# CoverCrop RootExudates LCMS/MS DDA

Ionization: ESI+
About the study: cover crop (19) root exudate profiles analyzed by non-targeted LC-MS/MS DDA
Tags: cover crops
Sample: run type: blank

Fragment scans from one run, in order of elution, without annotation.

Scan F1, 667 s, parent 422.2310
Mass | Relative intensity
:--- | :---
100.035 | 27
100.044 | 70
152.091 | 28
240.276 | 60
242.283 | 73
242.295 | 118
324.290 | 999
324.315 | 30
325.283 | 52
325.299 | 251

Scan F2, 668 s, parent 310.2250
Mass | Relative intensity
:--- | :---
116.058 | 381
158.160 | 368
165.113 | 342
175.160 | 486
224.039 | 355
225.160 | 368
226.174 | 486
252.970 | 342
261.268 | 999
270.280 | 776

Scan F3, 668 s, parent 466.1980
Mass | Relative intensity
:--- | :---
167.999 | 81
224.942 | 89
224.956 | 51
308.794 | 53
313.249 | 70
385.172 | 315
385.186 | 999
404.194 | 80
422.224 | 112
422.243 | 107

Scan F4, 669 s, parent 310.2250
Mass | Relative intensity
:--- | :---
123.120 | 512
154.098 | 282
161.143 | 273
187.082 | 265
199.142 | 282
207.119 | 248
233.190 | 418
250.969 | 538
269.137 | 333
270.277 | 999

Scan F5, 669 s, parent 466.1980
Mass | Relative intensity
:--- | :---
89.067 | 55
133.088 | 45
165.171 | 67
183.039 | 62
252.146 | 63
271.168 | 77
364.971 | 50
385.177 | 999
422.227 | 139
422.241 | 297

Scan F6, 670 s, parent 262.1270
Mass | Relative intensity
:--- | :---
121.065 | 89
127.102 | 104
149.141 | 189
175.144 | 212
201.069 | 112
232.116 | 401
233.125 | 262
246.124 | 174
247.136 | 999
248.144 | 216

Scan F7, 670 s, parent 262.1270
Mass | Relative intensity
:--- | :---
143.087 | 215
185.135 | 166
206.113 | 270
221.135 | 160
225.870 | 177
231.110 | 287
233.123 | 204
246.133 | 226
247.139 | 999
248.139 | 370

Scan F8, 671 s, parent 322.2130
Mass | Relative intensity
:--- | :---
109.100 | 182
145.907 | 467
175.152 | 188
184.114 | 236
222.135 | 176
229.055 | 218
253.166 | 182
282.284 | 999
304.209 | 376
322.215 | 243

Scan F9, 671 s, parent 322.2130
Mass | Relative intensity
:--- | :---
95.084 | 124
135.118 | 124
187.087 | 124
209.079 | 140
210.888 | 171
227.113 | 124
251.179 | 259
282.283 | 999
293.220 | 160
304.169 | 124

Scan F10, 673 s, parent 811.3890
Mass | Relative intensity
:--- | :---
126.110 | 69
178.050 | 69
309.185 | 125
340.220 | 160
507.104 | 75
556.275 | 75
561.319 | 138
701.970 | 109
800.675 | 72
811.386 | 999

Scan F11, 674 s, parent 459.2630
Mass | Relative intensity
:--- | :---
123.083 | 389
165.084 | 301
179.038 | 351
246.032 | 590
307.157 | 389
398.247 | 477
401.163 | 552
417.232 | 502
419.310 | 452
441.282 | 999

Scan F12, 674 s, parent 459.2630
Mass | Relative intensity
:--- | :---
145.104 | 321
186.021 | 300
230.237 | 257
248.202 | 460
304.716 | 246
335.830 | 246
354.085 | 268
414.223 | 385
445.093 | 257
459.266 | 999

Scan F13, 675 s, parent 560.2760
Mass | Relative intensity
:--- | :---
124.089 | 254
239.027 | 468
249.131 | 214
269.210 | 270
364.003 | 285
397.129 | 333
441.305 | 325
514.308 | 214
522.451 | 999
523.452 | 293

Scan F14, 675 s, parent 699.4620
Mass | Relative intensity
:--- | :---
304.184 | 411
346.137 | 564
359.211 | 588
385.189 | 353
425.105 | 317
427.095 | 376
475.197 | 329
610.131 | 376
659.353 | 353
682.563 | 999

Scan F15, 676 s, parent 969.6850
Mass | Relative intensity
:--- | :---
565.193 | 40
735.962 | 43
768.522 | 36
808.415 | 145
875.811 | 35
883.001 | 38
902.443 | 73
917.372 | 71
929.959 | 128
969.694 | 999

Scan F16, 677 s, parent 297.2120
Mass | Relative intensity
:--- | :---
67.056 | 929
82.079 | 842
142.089 | 526
171.018 | 737
184.112 | 508
195.149 | 614
198.136 | 982
200.147 | 456
240.185 | 526
254.112 | 999

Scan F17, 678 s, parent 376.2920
Mass | Relative intensity
:--- | :---
105.073 | 491
205.120 | 508
210.886 | 771
251.289 | 754
291.839 | 508
294.835 | 999
319.167 | 596
327.221 | 823
359.207 | 911
359.248 | 911

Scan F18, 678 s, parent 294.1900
Mass | Relative intensity
:--- | :---
122.042 | 659
172.024 | 679
179.185 | 599
185.142 | 579
207.084 | 999
222.128 | 572
222.137 | 599
236.153 | 579
237.141 | 639
279.205 | 819

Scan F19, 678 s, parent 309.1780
Mass | Relative intensity
:--- | :---
81.074 | 349
83.090 | 490
107.087 | 415
111.053 | 452
123.086 | 396
137.066 | 999
159.121 | 613
210.120 | 519
228.243 | 415
244.002 | 434

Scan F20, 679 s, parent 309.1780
Mass | Relative intensity
:--- | :---
80.953 | 666
81.072 | 666
123.116 | 718
161.979 | 999
184.876 | 743
209.138 | 718
210.103 | 743
214.166 | 718
226.145 | 640
279.209 | 769

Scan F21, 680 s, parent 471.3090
Mass | Relative intensity
:--- | :---
123.084 | 866
163.082 | 799
248.017 | 700
332.952 | 999
355.089 | 999
381.000 | 700
414.346 | 799
427.003 | 866
436.892 | 700
462.554 | 766

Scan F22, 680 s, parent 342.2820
Mass | Relative intensity
:--- | :---
195.130 | 305
237.165 | 236
247.038 | 236
251.152 | 246
259.235 | 236
269.124 | 630
280.121 | 256
301.075 | 542
301.088 | 999
316.204 | 364

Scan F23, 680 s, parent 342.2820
Mass | Relative intensity
:--- | :---
125.057 | 114
130.935 | 102
133.038 | 99
165.113 | 102
229.057 | 150
285.028 | 193
285.173 | 110
301.082 | 999
302.335 | 126
342.282 | 197

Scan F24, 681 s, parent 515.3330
Mass | Relative intensity
:--- | :---
129.071 | 109
225.092 | 200
257.050 | 142
284.184 | 109
302.215 | 106
352.177 | 102
357.157 | 106
418.203 | 102
457.367 | 295
515.336 | 999

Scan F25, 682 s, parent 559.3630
Mass | Relative intensity
:--- | :---
220.134 | 999
234.069 | 221
256.277 | 601
311.199 | 354
317.222 | 309
349.212 | 354
361.249 | 247
501.397 | 247
502.368 | 265
551.289 | 274

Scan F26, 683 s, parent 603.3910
Mass | Relative intensity
:--- | :---
141.006 | 317
301.085 | 269
435.233 | 999
460.133 | 259
484.139 | 288
505.352 | 845
506.362 | 567
515.346 | 327
522.522 | 298
603.388 | 851

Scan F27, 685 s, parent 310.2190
Mass | Relative intensity
:--- | :---
67.060 | 655
98.098 | 413
98.977 | 482
155.089 | 448
158.101 | 551
197.122 | 827
213.158 | 913
225.150 | 792
240.177 | 999
252.173 | 706

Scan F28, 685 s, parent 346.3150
Mass | Relative intensity
:--- | :---
60.975 | 536
161.138 | 573
162.050 | 721
201.072 | 999
219.105 | 721
220.174 | 573
245.154 | 555
283.024 | 481
305.253 | 833
328.203 | 555

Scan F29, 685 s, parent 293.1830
Mass | Relative intensity
:--- | :---
72.083 | 436
81.074 | 999
111.079 | 690
140.074 | 763
161.142 | 672
222.223 | 436
233.172 | 509
264.171 | 781
265.196 | 490
279.205 | 944

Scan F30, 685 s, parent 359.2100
Mass | Relative intensity
:--- | :---
83.086 | 479
123.125 | 999
135.088 | 773
148.116 | 413
152.123 | 426
243.094 | 479
318.259 | 426
319.220 | 506
341.207 | 439
359.213 | 745
